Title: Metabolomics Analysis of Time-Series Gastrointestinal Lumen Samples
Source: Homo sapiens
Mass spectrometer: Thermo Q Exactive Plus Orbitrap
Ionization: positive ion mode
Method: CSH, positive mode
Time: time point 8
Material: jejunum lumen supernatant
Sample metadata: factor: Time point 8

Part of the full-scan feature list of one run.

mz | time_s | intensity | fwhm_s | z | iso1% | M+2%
363.2631 | 44 | 8.6e5 | 2 | 1 | 20 | -
216.1963 | 44 | 5.7e5 | 2 | - | - | -
351.2543 | 44 | 4.8e5 | 4 | 1 | 20 | -
391.2470 | 44 | 3.3e5 | 3 | 1 | 21 | -
323.2704 | 44 | 2.3e5 | 2 | - | - | -
269.1660 | 44 | 7.6e5 | 2 | - | - | -
214.0359 | 44 | 3.2e5 | 5 | - | - | -
360.1818 | 45 | 1.1e6 | 2 | - | - | -
149.0603 | 45 | 9.4e5 | 2 | - | - | -
337.1059 | 45 | 6.7e5 | 1 | - | - | -
135.1021 | 45 | 6.1e5 | 6 | - | - | -
376.1767 | 45 | 5.7e5 | 2 | - | - | -
453.3705 | 45 | 4.1e5 | 2 | - | - | -
332.1506 | 45 | 3.5e5 | 1 | - | - | -
404.2084 | 45 | 2.7e5 | 1 | - | - | -
282.2439 | 45 | 1.3e6 | 2 | 1 | 18 | -
335.2206 | 45 | 1.2e6 | 2 | - | - | -
219.1751 | 45 | 1.1e6 | 2 | 1 | 16 | -
407.2418 | 45 | 9.4e5 | 4 | 1 | 22 | -
254.2126 | 45 | 7.8e5 | 1 | - | - | -
349.2387 | 45 | 6.0e5 | 2 | - | - | -
277.2173 | 45 | 5.9e5 | 2 | - | - | -
201.1644 | 45 | 5.7e5 | 2 | - | - | -
389.2313 | 45 | 5.1e5 | 2 | - | - | -
402.2864 | 45 | 4.4e5 | 2 | 1 | 28 | -
227.2013 | 45 | 3.8e5 | 2 | - | - | -
195.1386 | 45 | 2.9e5 | 2 | - | - | -
388.3073 | 45 | 2.7e5 | 4 | - | - | -
352.2859 | 45 | 2.2e5 | 3 | - | - | -
368.2529 | 45 | 2.2e5 | 6 | - | - | -
161.1330 | 45 | 2.1e5 | 1 | - | - | -
279.2331 | 45 | 1.7e5 | 2 | - | - | -
230.2488 | 46 | 1.5e6 | 3 | 1 | 14 | -
376.3072 | 46 | 1.4e6 | 1 | - | - | -
316.2859 | 46 | 1.3e6 | 2 | - | - | -
416.3383 | 46 | 1.3e6 | 1 | 1 | 22 | -
214.2532 | 46 | 1.2e6 | 1 | - | - | -
135.1173 | 46 | 1.1e6 | 2 | - | - | -
298.2752 | 46 | 8.9e5 | 2 | 1 | 15 | -
272.2595 | 46 | 8.0e5 | 2 | - | - | -
209.1909 | 46 | 7.4e5 | 1 | - | - | -
297.2435 | 46 | 7.0e5 | 2 | - | - | -
293.2110 | 46 | 6.3e5 | 2 | 1 | 16 | -
337.2365 | 46 | 6.2e5 | 2 | - | - | -
394.2966 | 46 | 5.5e5 | 2 | - | - | -
246.1499 | 46 | 5.3e5 | 1 | - | - | -
492.3105 | 46 | 4.0e5 | 2 | - | - | -
414.3232 | 46 | 3.7e5 | 4 | - | - | -
149.1330 | 46 | 2.9e5 | 1 | - | - | -
280.2646 | 46 | 2.6e5 | 2 | - | - | -
409.2581 | 46 | 2.3e5 | 2 | - | - | -
302.1414 | 46 | 2.0e5 | 1 | - | - | -
311.2229 | 46 | 1.9e5 | 1 | - | - | -
350.2553 | 46 | 2.4e5 | 3 | - | - | -
278.8943 | 48 | 1.7e5 | 23 | - | - | -
356.9107 | 50 | 2.1e5 | 17 | - | - | -
370.2967 | 51 | 5.1e5 | 4 | 1 | 21 | -
214.1460 | 51 | 4.2e5 | 5 | - | - | -
694.4036 | 51 | 2.1e5 | 6 | 1 | 32 | -
191.1802 | 51 | 2.0e5 | 4 | 1 | 13 | -
198.1785 | 51 | 1.7e5 | 1 | - | - | -
360.3123 | 52 | 4.2e5 | 4 | 1 | 31 | -
332.2808 | 52 | 3.0e5 | 4 | 1 | 21 | -
542.3264 | 53 | 5.1e5 | 7 | 1 | 30 | -
416.3177 | 53 | 2.8e5 | 4 | - | - | -
376.3074 | 53 | 2.0e5 | 4 | 1 | 13 | -
434.3281 | 53 | 1.9e5 | 4 | 1 | 35 | -
325.2022 | 53 | 1.7e5 | 5 | - | - | -
214.1500 | 53 | 3.6e5 | 2 | - | - | -
416.3388 | 53 | 3.5e5 | 7 | 1 | 22 | -
322.2387 | 53 | 2.0e5 | 4 | - | - | -
298.2753 | 54 | 7.4e5 | 4 | 1 | 20 | -
353.2701 | 54 | 7.1e5 | 7 | 1 | 24 | -
393.2627 | 54 | 5.9e5 | 7 | 1 | 22 | -
237.1860 | 54 | 3.4e5 | 4 | - | - | -
200.1442 | 54 | 2.9e5 | 3 | - | - | -
327.0793 | 54 | 1.8e5 | 4 | - | - | -
372.1372 | 54 | 1.8e5 | 3 | 1 | 12 | -
214.1461 | 54 | 4.4e5 | 4 | - | - | -
214.1095 | 55 | 2.1e5 | 24 | - | - | -
214.0331 | 56 | 4.9e5 | 14 | - | - | -
352.2859 | 56 | 1.7e5 | 6 | - | - | -
356.2806 | 57 | 3.9e5 | 5 | 1 | 26 | -
448.3289 | 57 | 1.7e5 | 5 | 1 | 19 | -
414.3229 | 58 | 1.1e6 | 7 | 1 | 24 | -
351.2544 | 58 | 9.4e5 | 7 | 1 | 23 | -
293.2123 | 58 | 4.3e5 | 6 | 1 | 21 | -
236.2227 | 58 | 2.0e5 | 3 | - | - | -
391.2470 | 59 | 6.4e5 | 8 | 1 | 22 | -
219.1962 | 59 | 2.5e5 | 3 | - | - | -
275.2017 | 59 | 1.8e5 | 4 | - | - | -
125.9867 | 59 | 1.8e5 | 2 | - | - | -
369.2650 | 60 | 5.6e5 | 5 | 1 | 26 | -
322.2388 | 60 | 3.0e5 | 3 | 1 | 19 | -
221.1181 | 61 | 1.8e5 | 3 | - | - | -
294.2076 | 61 | 3.4e5 | 4 | 1 | 20 | -
139.1235 | 62 | 4.8e5 | 19 | - | - | -
590.3241 | 62 | 1.9e5 | 3 | 1 | 39 | -
337.2587 | 62 | 1.8e5 | 4 | - | - | -
304.3011 | 63 | 1.1e6 | 3 | 1 | 25 | -
315.1969 | 63 | 2.9e5 | 4 | 1 | 26 | -
198.1774 | 63 | 2.5e5 | 43 | - | - | -
123.5790 | 63 | 1.9e5 | 5 | - | - | -
516.3082 | 63 | 1.3e6 | 5 | 1 | 26 | -
422.3757 | 63 | 1.3e6 | 4 | 1 | 28 | 3
422.3283 | 63 | 4.1e5 | 4 | 1 | 28 | -
372.3121 | 63 | 3.9e5 | 4 | 1 | 29 | -
358.2964 | 63 | 1.9e5 | 4 | - | - | -
386.3280 | 63 | 1.8e5 | 3 | - | - | -
701.3748 | 64 | 7.7e5 | 4 | 1 | 38 | 10
356.2794 | 64 | 5.2e5 | 3 | 1 | 23 | -
267.1731 | 64 | 3.7e5 | 4 | - | - | -
388.2133 | 64 | 2.7e5 | 3 | 1 | 26 | -
338.2338 | 64 | 1.7e5 | 3 | - | - | -
566.3243 | 65 | 7.4e5 | 4 | 1 | 29 | -
537.3054 | 65 | 2.5e5 | 3 | 1 | 37 | -
293.1758 | 65 | 2.2e5 | 3 | - | - | -
532.3501 | 65 | 3.4e5 | 4 | 1 | 28 | -
337.2749 | 65 | 2.9e5 | 5 | 1 | 26 | -
355.2857 | 66 | 1.2e6 | 6 | 1 | 14 | 10
418.3545 | 66 | 1.1e6 | 6 | 1 | 30 | 2
542.3240 | 66 | 9.9e5 | 3 | 1 | 29 | -
263.2381 | 66 | 4.8e5 | 7 | - | - | -
214.0309 | 66 | 4.3e5 | 7 | 1 | 15 | -
144.9827 | 66 | 3.0e5 | 31 | - | - | -
214.1513 | 66 | 2.7e5 | 5 | - | - | -
434.3493 | 66 | 2.3e5 | 6 | 1 | 27 | -
245.2276 | 66 | 1.6e5 | 5 | - | - | -
411.2734 | 67 | 2.9e5 | 7 | 1 | 29 | -
135.1021 | 68 | 5.6e5 | 3 | - | - | -
313.1447 | 68 | 8.9e5 | 3 | 1 | 31 | -
335.1267 | 68 | 4.2e5 | 2 | 1 | 19 | -
279.2331 | 68 | 3.9e5 | 5 | 1 | 17 | -
406.3178 | 69 | 2.6e5 | 6 | - | - | -
328.2859 | 69 | 7.6e5 | 4 | 1 | 25 | -
696.4195 | 70 | 9.3e5 | 3 | 1 | 41 | 14
701.3747 | 70 | 4.7e5 | 3 | 1 | 40 | -
504.3080 | 70 | 4.0e5 | 4 | 1 | 24 | -
472.4014 | 70 | 2.8e5 | 6 | 1 | 35 | -
458.3855 | 70 | 2.6e5 | 6 | 1 | 36 | -
442.3351 | 70 | 2.3e5 | 6 | - | - | -
142.9968 | 70 | 2.2e5 | 25 | 1 | 15 | -
429.3339 | 70 | 1.9e5 | 5 | - | - | -
415.3180 | 70 | 4.9e5 | 5 | 1 | 26 | -
214.0347 | 70 | 4.7e5 | 5 | - | - | -
570.3580 | 70 | 3.8e5 | 4 | 1 | 29 | -
142.0043 | 70 | 3.0e5 | 19 | - | - | -
538.4598 | 70 | 1.6e5 | 4 | - | - | -
277.2173 | 71 | 7.6e5 | 8 | 1 | 21 | -
317.2100 | 71 | 2.4e5 | 3 | - | - | -
558.2975 | 71 | 1.9e5 | 3 | - | - | -
340.2860 | 71 | 1.1e6 | 4 | 1 | 20 | -
398.3280 | 71 | 6.1e5 | 5 | 1 | 29 | -
130.0829 | 71 | 4.6e5 | 4 | - | - | -
269.2486 | 71 | 4.4e5 | 4 | 1 | 25 | -
214.1501 | 71 | 3.9e5 | 6 | - | - | -
130.0860 | 71 | 3.1e5 | 4 | - | - | -
409.2367 | 71 | 2.7e5 | 6 | - | - | -
610.3124 | 71 | 2.6e5 | 4 | 1 | 28 | -
314.3065 | 71 | 2.2e5 | 4 | - | - | -
418.3436 | 71 | 2.0e5 | 4 | - | - | -
628.3484 | 71 | 1.8e5 | 4 | - | - | -
604.2945 | 71 | 1.8e5 | 4 | - | - | -
466.2947 | 72 | 5.8e5 | 3 | 1 | 24 | -
318.3017 | 72 | 2.7e5 | 4 | - | - | -
388.3074 | 72 | 2.3e5 | 5 | 1 | 12 | -
149.0239 | 72 | 1.1e6 | 2 | - | - | -
478.2948 | 73 | 1.1e6 | 4 | 1 | 28 | -
135.1021 | 73 | 5.7e5 | 5 | - | - | -
151.0971 | 73 | 2.0e5 | 37 | - | - | -
149.0239 | 74 | 1.5e6 | 2 | 1 | 10 | -
324.2182 | 74 | 1.3e6 | 4 | 1 | 22 | -
279.1602 | 74 | 1.2e6 | 4 | 1 | 18 | -
399.2520 | 74 | 2.3e5 | 3 | 1 | 15 | -
546.4018 | 74 | 1.6e5 | 4 | - | - | -
301.1421 | 74 | 7.0e5 | 3 | 1 | 17 | -
502.3758 | 74 | 1.8e5 | 5 | 1 | 45 | -
296.2313 | 75 | 3.4e5 | 7 | - | - | -
258.2802 | 75 | 4.0e5 | 3 | 1 | 22 | -
220.9352 | 76 | 3.3e5 | 19 | - | - | -
269.2099 | 76 | 1.1e6 | 3 | 1 | 15 | -
308.2808 | 76 | 7.1e5 | 3 | 1 | 18 | -
291.2541 | 76 | 6.4e5 | 3 | 1 | 22 | -
336.3121 | 76 | 3.1e5 | 3 | 1 | 19 | -
570.3578 | 76 | 1.7e5 | 4 | 1 | 43 | -
139.1235 | 77 | 5.0e5 | 14 | - | - | -
510.2587 | 77 | 3.3e5 | 3 | 1 | 26 | -
568.3401 | 77 | 3.2e5 | 3 | 1 | 32 | -
488.2766 | 78 | 5.9e5 | 3 | 1 | 28 | -
124.0829 | 78 | 3.2e5 | 3 | - | - | -
586.3114 | 78 | 2.8e5 | 3 | 1 | 31 | -
184.0742 | 78 | 2.0e5 | 2 | - | - | -
534.2976 | 78 | 1.9e5 | 2 | - | - | -
124.0865 | 78 | 1.8e5 | 7 | - | - | -
351.2745 | 79 | 2.3e5 | 4 | - | - | -
135.1021 | 79 | 5.8e5 | 9 | - | - | -
300.2909 | 79 | 2.5e5 | 4 | 1 | 16 | -
214.1095 | 79 | 2.1e5 | 7 | - | - | -
471.3810 | 80 | 4.5e5 | 3 | 1 | 24 | -
400.3072 | 81 | 1.1e6 | 3 | 1 | 23 | -
